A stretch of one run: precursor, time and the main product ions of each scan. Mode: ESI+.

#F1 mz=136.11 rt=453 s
92.05 (25), 105.06 (32), 106.07 (46), 116.93 (22), 120.08 (28), 121.09 (100), 122.10 (19), 122.94 (25), 132.08 (23), 133.98 (37), 134.10 (67), 135.76 (10), 136.12 (54)

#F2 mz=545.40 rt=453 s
197.07 (7), 214.92 (8), 249.12 (7), 260.97 (7), 272.96 (7), 277.06 (8), 283.10 (10), 292.91 (9), 321.88 (9), 348.99 (9), 354.86 (7), 402.85 (7), 404.85 (9), 411.19 (6), 499.18 (6), 500.19 (7), 525.89 (7), 545.40 (100)

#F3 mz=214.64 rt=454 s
98.97 (21), 100.97 (26), 100.99 (35), 109.10 (29), 117.04 (48), 125.98 (22), 131.00 (24), 133.97 (31), 149.01 (36), 156.05 (38), 174.97 (20), 176.94 (27), 181.46 (31), 191.94 (100), 194.91 (22), 200.95 (30), 201.94 (41), 213.07 (29)

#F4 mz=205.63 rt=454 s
48.22 (55), 95.08 (47), 112.99 (70), 114.91 (43), 116.98 (43), 125.99 (25), 130.70 (28), 131.00 (100), 137.00 (33), 143.99 (26), 145.97 (40), 148.11 (36), 149.01 (78), 169.89 (29), 173.46 (50), 184.95 (29), 200.95 (56), 201.97 (24)

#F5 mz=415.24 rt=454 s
136.93 (14), 149.96 (17), 177.01 (14), 276.10 (15), 279.23 (15), 293.17 (15), 295.20 (60), 296.19 (21), 302.04 (16), 308.86 (14), 313.21 (100), 314.21 (32), 319.75 (16), 331.22 (56), 332.22 (27), 342.88 (14), 363.20 (15), 372.29 (18)

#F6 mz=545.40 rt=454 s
146.10 (13), 214.08 (10), 277.09 (9), 288.92 (10), 320.47 (10), 321.98 (10), 325.90 (9), 357.16 (9), 358.87 (9), 362.89 (11), 369.24 (13), 386.97 (9), 424.97 (9), 445.16 (10), 483.19 (9), 486.47 (10), 489.19 (9), 545.41 (100)

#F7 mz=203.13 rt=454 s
98.98 (46), 112.99 (40), 116.95 (39), 118.99 (55), 127.00 (57), 127.95 (46), 131.00 (92), 134.01 (38), 141.96 (41), 144.00 (45), 149.01 (100), 157.07 (34), 159.11 (52), 159.97 (59), 167.03 (50), 173.93 (32), 178.99 (49), 195.91 (48)

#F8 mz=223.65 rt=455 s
98.98 (32), 101.95 (28), 110.98 (30), 116.93 (34), 125.03 (39), 131.00 (100), 136.95 (27), 137.96 (28), 140.96 (30), 144.00 (27), 149.01 (85), 150.01 (27), 151.05 (28), 158.97 (26), 162.01 (26), 168.97 (27), 176.98 (47), 200.96 (36)

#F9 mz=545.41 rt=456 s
119.09 (41), 120.08 (43), 135.12 (37), 149.54 (45), 161.10 (34), 186.08 (34), 216.62 (45), 261.16 (32), 339.46 (37), 367.87 (37), 384.95 (35), 386.82 (38), 399.74 (33), 480.78 (32), 484.82 (33), 515.17 (34), 545.09 (34), 545.39 (100)

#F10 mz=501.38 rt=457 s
158.98 (10), 177.09 (9), 183.14 (10), 212.92 (10), 282.92 (9), 296.36 (9), 300.92 (8), 346.88 (8), 354.85 (8), 376.38 (7), 396.83 (9), 420.23 (10), 420.82 (8), 432.28 (9), 443.01 (8), 443.79 (10), 444.83 (7), 501.38 (100)

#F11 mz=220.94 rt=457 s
109.10 (39), 134.95 (58), 135.03 (23), 147.47 (37), 150.96 (33), 152.95 (31), 158.97 (35), 162.94 (57), 164.91 (33), 167.14 (36), 168.97 (28), 176.98 (100), 180.95 (47), 200.00 (38), 200.95 (38), 202.94 (28), 203.55 (50), 205.13 (32)

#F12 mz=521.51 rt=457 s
179.00 (78), 215.16 (74), 275.47 (69), 328.89 (77), 339.98 (77), 408.82 (66), 418.51 (86), 427.97 (80), 451.49 (81), 452.50 (76), 458.82 (70), 458.96 (73), 459.34 (72), 467.28 (81), 479.27 (65), 479.31 (66), 498.49 (100), 519.33 (74)

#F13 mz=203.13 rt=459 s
83.53 (34), 100.99 (20), 112.99 (88), 117.07 (10), 127.00 (15), 131.00 (100), 131.18 (11), 131.54 (10), 140.96 (25), 148.11 (33), 149.01 (82), 158.09 (34), 160.97 (25), 167.03 (26), 168.46 (34), 168.95 (19), 174.94 (13), 188.15 (26)

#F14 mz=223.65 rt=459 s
98.97 (17), 99.08 (9), 100.99 (15), 109.10 (10), 112.99 (28), 114.00 (9), 131.00 (100), 141.17 (8), 149.01 (98), 150.01 (10), 156.99 (8), 158.97 (17), 160.97 (9), 167.03 (26), 167.14 (10), 174.06 (10), 200.96 (10), 209.44 (10)

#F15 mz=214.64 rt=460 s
93.07 (25), 95.53 (35), 98.00 (23), 98.98 (23), 108.43 (18), 112.99 (39), 119.00 (18), 131.00 (100), 132.00 (22), 145.02 (26), 149.02 (39), 155.97 (17), 157.10 (24), 158.93 (21), 167.02 (16), 168.02 (22), 175.00 (20), 194.93 (24)

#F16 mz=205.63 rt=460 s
79.03 (8), 98.98 (34), 100.99 (8), 109.10 (9), 112.99 (15), 114.00 (9), 131.00 (100), 133.04 (8), 135.00 (9), 148.11 (8), 149.01 (24), 150.02 (11), 156.93 (8), 160.95 (8), 187.03 (9), 188.15 (10), 189.11 (8), 197.64 (8)

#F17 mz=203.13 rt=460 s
97.99 (10), 98.98 (23), 100.99 (9), 103.02 (17), 112.99 (22), 116.00 (7), 116.96 (13), 122.00 (10), 131.00 (100), 141.54 (15), 142.98 (11), 148.11 (9), 149.01 (50), 151.13 (11), 159.95 (7), 167.03 (8), 174.09 (14), 176.98 (14)

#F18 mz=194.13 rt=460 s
95.09 (27), 98.98 (35), 109.08 (34), 109.10 (31), 112.99 (36), 116.99 (37), 121.02 (29), 131.00 (100), 131.93 (14), 135.05 (30), 148.11 (23), 149.01 (58), 149.34 (12), 152.07 (17), 154.97 (41), 167.03 (30)

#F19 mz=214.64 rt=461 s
98.98 (23), 100.99 (22), 116.01 (25), 116.97 (20), 124.01 (22), 131.00 (100), 147.92 (21), 149.01 (39), 151.02 (17), 158.93 (25), 173.94 (22), 178.99 (20), 180.96 (29), 181.04 (19), 185.04 (26), 192.98 (22), 193.95 (30), 201.95 (25)

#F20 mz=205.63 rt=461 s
93.07 (26), 98.98 (54), 105.07 (24), 112.99 (70), 120.98 (20), 125.99 (25), 131.00 (100), 131.03 (23), 132.01 (24), 135.00 (23), 136.08 (24), 149.01 (39), 150.02 (29), 190.11 (22), 190.14 (26), 191.10 (22), 200.49 (29), 200.95 (29)

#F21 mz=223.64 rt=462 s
98.97 (37), 109.10 (39), 112.99 (39), 114.00 (44), 118.95 (37), 123.11 (37), 131.00 (100), 132.93 (37), 134.94 (41), 140.96 (48), 143.99 (37), 152.95 (34), 166.06 (36), 166.94 (33), 176.98 (68), 181.99 (37), 183.49 (36), 216.31 (35)

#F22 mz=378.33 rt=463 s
179.01 (40), 224.95 (28), 231.13 (26), 258.89 (23), 259.09 (25), 259.89 (36), 276.90 (60), 277.89 (24), 293.17 (27), 297.38 (25), 297.90 (30), 307.38 (32), 310.91 (25), 312.91 (100), 328.38 (46), 332.93 (33), 363.20 (30), 374.89 (30)

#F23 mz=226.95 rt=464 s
98.96 (48), 101.95 (84), 105.03 (43), 112.99 (33), 131.00 (100), 132.01 (35), 142.98 (50), 159.95 (53), 160.96 (37), 170.08 (43), 184.45 (51), 191.94 (46), 194.91 (34), 197.07 (40), 205.95 (46), 209.05 (43), 216.92 (41), 225.14 (38)

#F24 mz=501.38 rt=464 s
235.48 (15), 265.27 (18), 302.90 (13), 320.90 (13), 322.86 (18), 342.25 (16), 342.85 (17), 358.87 (15), 386.84 (14), 388.00 (14), 390.89 (15), 395.86 (18), 404.85 (13), 421.84 (15), 442.26 (14), 442.36 (15), 499.35 (16), 501.38 (100)

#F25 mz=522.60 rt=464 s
293.37 (14), 339.30 (17), 342.89 (14), 377.34 (14), 377.68 (12), 379.86 (12), 381.20 (11), 381.28 (12), 400.21 (15), 407.85 (15), 422.22 (12), 438.85 (11), 440.86 (12), 472.99 (12), 474.32 (13), 520.26 (13), 522.49 (16), 522.60 (100)

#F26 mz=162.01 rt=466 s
101.95 (27), 117.07 (7), 120.08 (28), 121.05 (17), 124.97 (19), 134.10 (71), 135.11 (100), 138.95 (21), 141.04 (16), 145.08 (69), 145.24 (7), 145.33 (8), 146.09 (23), 147.09 (28), 148.11 (29), 149.12 (27)

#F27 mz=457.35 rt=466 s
108.96 (15), 136.05 (15), 137.05 (18), 141.96 (17), 177.02 (18), 249.93 (16), 300.93 (16), 302.33 (18), 303.13 (16), 341.16 (16), 344.57 (15), 366.04 (15), 398.04 (15), 405.88 (19), 412.85 (18), 413.24 (16), 417.33 (15), 457.35 (100)

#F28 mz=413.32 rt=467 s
140.97 (9), 163.02 (10), 244.14 (13), 252.15 (11), 295.20 (12), 311.14 (9), 321.21 (9), 324.61 (10), 331.21 (10), 338.21 (11), 357.19 (9), 362.26 (13), 370.90 (10), 371.27 (12), 372.27 (13), 389.90 (12), 411.28 (9), 413.33 (100)

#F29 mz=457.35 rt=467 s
125.00 (50), 136.94 (44), 198.95 (44), 226.93 (43), 267.11 (52), 281.09 (60), 298.15 (61), 333.37 (41), 350.91 (39), 354.82 (48), 354.87 (40), 359.04 (50), 370.88 (49), 377.05 (50), 378.27 (45), 379.05 (42), 386.03 (64), 457.35 (100)

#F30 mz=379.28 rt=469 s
183.17 (45), 188.92 (44), 230.94 (45), 232.06 (34), 241.05 (38), 249.14 (38), 250.08 (35), 274.89 (46), 276.89 (100), 278.92 (35), 280.90 (48), 293.91 (36), 294.91 (45), 298.89 (41), 308.92 (41), 312.90 (49), 330.92 (39), 355.90 (55)

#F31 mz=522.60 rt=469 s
137.06 (16), 188.93 (15), 252.92 (16), 269.13 (15), 300.17 (16), 317.19 (15), 322.87 (14), 339.48 (14), 341.31 (17), 367.20 (16), 382.88 (16), 390.87 (16), 438.86 (18), 454.93 (15), 472.80 (16), 520.28 (14), 522.60 (100), 522.70 (14)

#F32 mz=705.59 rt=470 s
184.08 (100), 185.08 (29), 295.17 (14), 296.89 (12), 362.92 (9), 364.86 (9), 377.33 (11), 379.23 (10), 480.83 (9), 482.75 (9), 578.76 (13), 634.12 (11), 639.76 (12), 657.78 (10), 686.56 (9), 705.23 (10), 705.46 (11), 705.59 (17)

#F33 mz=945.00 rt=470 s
379.28 (80), 390.31 (100), 417.20 (80), 562.82 (58), 642.48 (89), 661.28 (100), 675.37 (67), 717.26 (98), 718.79 (84), 766.54 (64), 780.75 (67), 788.67 (75), 832.73 (82), 838.71 (67), 854.58 (75), 932.52 (91), 944.99 (71), 945.03 (69)

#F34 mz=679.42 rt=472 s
184.07 (26), 200.95 (17), 207.11 (14), 265.27 (13), 321.88 (14), 335.07 (13), 438.20 (13), 451.85 (13), 515.34 (14), 526.84 (14), 549.82 (16), 564.82 (13), 570.33 (14), 588.33 (13), 597.75 (14), 671.52 (15), 679.34 (14), 679.42 (100)

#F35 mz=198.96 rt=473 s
118.00 (45), 120.94 (36), 120.95 (34), 122.95 (100), 125.94 (49), 134.94 (45), 138.95 (96), 139.95 (51), 140.96 (85), 143.95 (52), 150.96 (38), 152.96 (45), 156.98 (65), 157.97 (57), 158.97 (92), 174.98 (50), 175.98 (43), 176.98 (64)

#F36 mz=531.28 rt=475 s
111.04 (23), 119.09 (100), 133.07 (23), 135.08 (25), 158.97 (20), 184.07 (22), 219.13 (20), 263.12 (19), 290.89 (23), 294.46 (30), 305.22 (24), 313.15 (18), 314.88 (19), 341.02 (21), 380.82 (20), 419.85 (20), 420.85 (19), 488.82 (22)

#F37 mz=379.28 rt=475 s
116.03 (53), 117.07 (52), 184.07 (54), 233.04 (59), 244.92 (46), 257.10 (50), 258.89 (44), 262.93 (51), 276.88 (52), 290.90 (48), 294.90 (100), 295.90 (47), 312.91 (48), 317.21 (47), 330.88 (52), 332.86 (48), 352.95 (69), 379.23 (58)

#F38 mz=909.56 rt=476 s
184.08 (16), 283.02 (28), 389.24 (13), 506.92 (14), 544.16 (17), 553.26 (100), 554.27 (52), 555.26 (18), 571.26 (13), 572.32 (12), 605.55 (13), 630.79 (15), 649.54 (16), 774.74 (16), 796.62 (18), 800.67 (15), 809.69 (19), 909.54 (14)

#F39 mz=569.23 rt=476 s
158.96 (15), 161.13 (14), 181.07 (11), 207.07 (15), 226.95 (12), 297.90 (16), 313.14 (13), 366.88 (17), 398.83 (11), 426.83 (11), 428.24 (10), 436.86 (13), 446.86 (11), 483.81 (12), 494.83 (12), 499.20 (12), 533.21 (11), 569.23 (100)

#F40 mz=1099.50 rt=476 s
181.09 (12), 395.12 (13), 569.23 (100), 569.45 (18), 570.22 (44), 570.45 (16), 571.25 (36), 572.23 (19), 572.24 (24), 721.81 (17), 880.11 (18), 900.68 (12), 950.73 (14), 966.62 (10), 967.06 (20), 968.13 (25), 971.60 (18), 990.64 (12)

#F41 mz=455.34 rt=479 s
105.07 (22), 149.13 (24), 163.03 (26), 174.95 (19), 193.17 (19), 209.08 (21), 253.04 (24), 265.11 (22), 278.88 (20), 292.90 (21), 301.21 (22), 325.15 (19), 332.87 (20), 337.86 (24), 350.51 (24), 367.32 (26), 382.91 (19), 455.34 (100)

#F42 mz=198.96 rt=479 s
122.95 (100), 123.01 (23), 138.95 (69), 142.96 (29), 150.95 (48), 156.96 (47), 157.96 (24), 158.96 (28), 159.96 (30), 163.98 (22), 167.96 (21), 170.97 (37), 171.10 (26), 174.97 (87), 175.00 (30), 176.98 (30), 177.01 (33), 194.91 (27)

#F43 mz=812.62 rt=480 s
104.11 (11), 158.97 (15), 184.07 (100), 208.00 (12), 337.27 (11), 368.16 (13), 455.34 (12), 532.80 (11), 602.78 (13), 605.55 (19), 610.76 (12), 629.55 (11), 648.77 (11), 651.73 (12), 689.90 (14), 693.21 (12), 812.48 (13), 812.60 (17)

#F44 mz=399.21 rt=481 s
100.08 (15), 104.06 (15), 123.07 (16), 132.14 (18), 135.00 (35), 147.12 (100), 150.12 (15), 153.07 (18), 154.94 (19), 161.13 (16), 243.64 (17), 252.65 (19), 262.15 (16), 302.89 (16), 312.84 (18), 369.27 (22), 380.85 (16), 399.23 (21)

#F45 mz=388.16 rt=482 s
147.12 (100), 148.12 (42), 161.13 (27), 184.60 (51), 188.91 (31), 274.89 (35), 287.17 (29), 294.88 (38), 322.24 (28), 322.90 (28), 329.07 (51), 345.21 (38), 355.61 (41), 356.65 (67), 356.87 (40), 365.25 (32), 367.21 (35), 388.39 (47)

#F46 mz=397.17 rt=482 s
91.05 (31), 119.09 (29), 123.11 (31), 147.12 (100), 161.13 (31), 189.16 (33), 264.97 (29), 303.19 (29), 338.13 (40), 339.19 (29), 356.14 (35), 356.64 (30), 361.78 (30), 365.14 (90), 372.29 (37), 373.91 (29), 378.76 (42), 390.86 (30)

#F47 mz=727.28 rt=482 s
121.10 (6), 151.08 (6), 240.91 (7), 364.28 (8), 382.29 (8), 568.53 (7), 576.76 (6), 659.29 (100), 660.29 (49), 661.29 (16), 665.31 (11), 666.47 (9), 675.29 (8), 699.80 (8), 703.79 (8), 708.59 (6), 723.57 (6), 725.70 (7)

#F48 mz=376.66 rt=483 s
111.08 (34), 147.12 (100), 161.14 (34), 168.09 (30), 175.03 (42), 230.06 (54), 263.13 (31), 274.58 (46), 294.90 (58), 296.19 (34), 312.89 (34), 312.92 (69), 328.87 (31), 329.89 (37), 332.23 (29), 338.86 (27), 357.90 (34), 374.85 (30)

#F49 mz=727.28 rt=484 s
147.10 (27), 179.07 (23), 179.10 (26), 184.07 (24), 322.36 (27), 330.90 (27), 335.26 (24), 363.83 (23), 588.77 (23), 591.25 (23), 598.86 (39), 632.74 (25), 659.28 (100), 660.29 (36), 667.51 (23), 669.51 (30), 681.48 (24), 723.25 (23)

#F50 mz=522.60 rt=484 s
170.97 (7), 194.93 (5), 207.93 (8), 210.09 (9), 270.31 (7), 291.49 (10), 292.90 (6), 294.23 (8), 324.86 (5), 403.86 (6), 410.91 (5), 414.85 (6), 441.06 (8), 442.50 (8), 456.54 (8), 471.86 (7), 484.79 (7), 522.60 (100)

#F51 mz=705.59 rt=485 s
184.07 (100), 193.13 (12), 200.96 (15), 226.96 (10), 246.15 (11), 293.19 (9), 311.24 (12), 381.19 (9), 397.92 (10), 475.13 (15), 536.84 (9), 549.00 (10), 572.88 (12), 601.27 (12), 622.74 (11), 644.03 (10), 661.37 (9), 663.29 (9)

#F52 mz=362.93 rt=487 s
158.96 (77), 188.91 (61), 224.91 (53), 226.95 (73), 230.93 (58), 232.94 (68), 268.94 (53), 294.90 (53), 298.93 (53), 300.88 (100), 303.19 (54), 310.93 (49), 320.90 (55), 345.19 (51), 352.89 (65), 360.37 (53), 361.20 (51), 363.25 (77)

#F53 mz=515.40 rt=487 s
144.06 (31), 158.96 (34), 266.90 (25), 333.95 (39), 356.86 (35), 360.85 (25), 378.84 (28), 402.85 (39), 423.27 (27), 426.83 (32), 436.47 (25), 446.28 (24), 472.81 (34), 474.81 (39), 474.85 (27), 475.26 (37), 513.40 (35), 515.39 (100)

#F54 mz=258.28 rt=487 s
147.10 (52), 147.92 (44), 158.93 (35), 162.05 (34), 180.92 (48), 182.98 (44), 188.98 (38), 189.06 (49), 193.07 (37), 198.92 (39), 200.10 (36), 200.93 (42), 202.96 (58), 216.95 (41), 234.94 (74), 236.95 (100), 252.94 (41), 254.96 (42)

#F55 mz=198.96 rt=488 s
67.92 (27), 114.09 (28), 116.93 (38), 120.95 (37), 122.95 (52), 134.09 (32), 138.96 (100), 140.96 (66), 150.96 (39), 156.97 (30), 158.97 (59), 160.97 (25), 168.96 (41), 173.10 (26), 174.98 (58), 178.98 (34), 179.96 (32), 199.12 (39)

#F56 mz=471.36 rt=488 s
194.94 (18), 200.95 (16), 213.07 (16), 215.06 (22), 240.00 (23), 266.91 (17), 312.87 (20), 314.88 (26), 322.22 (15), 323.86 (19), 354.87 (18), 364.22 (15), 364.86 (16), 372.84 (16), 397.31 (28), 428.86 (18), 469.34 (18), 471.37 (100)

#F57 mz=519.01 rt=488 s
191.11 (39), 222.47 (61), 244.92 (50), 246.94 (40), 323.60 (51), 368.49 (38), 398.24 (45), 409.79 (58), 424.83 (45), 451.49 (100), 452.49 (45), 459.36 (46), 461.01 (40), 461.24 (39), 471.83 (47), 477.70 (54), 484.78 (38), 518.84 (45)

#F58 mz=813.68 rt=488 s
107.08 (14), 135.00 (14), 146.00 (11), 178.12 (14), 184.08 (100), 208.00 (18), 209.62 (12), 213.11 (12), 449.26 (12), 474.94 (15), 522.83 (12), 570.81 (13), 640.23 (11), 651.50 (15), 714.74 (14), 725.56 (14), 728.17 (12), 752.55 (11)

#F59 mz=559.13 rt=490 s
150.13 (26), 158.97 (20), 217.13 (26), 220.94 (18), 221.16 (20), 289.93 (24), 292.89 (22), 299.03 (24), 348.91 (25), 351.17 (19), 365.15 (23), 376.90 (17), 450.84 (19), 465.81 (19), 479.14 (24), 559.14 (100), 559.28 (21), 559.38 (29)

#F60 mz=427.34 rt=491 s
125.00 (47), 186.92 (23), 201.09 (21), 232.93 (30), 255.12 (25), 282.10 (29), 283.36 (27), 295.29 (26), 306.85 (28), 312.88 (39), 314.91 (36), 317.21 (27), 321.21 (36), 345.21 (24), 417.31 (26), 427.24 (25), 427.30 (25), 427.34 (100)

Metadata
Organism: Homo sapiens
MS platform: maXis
Preparation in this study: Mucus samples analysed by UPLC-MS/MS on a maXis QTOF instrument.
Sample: material: sinus mucus
Dataset: CF sinusitis samples
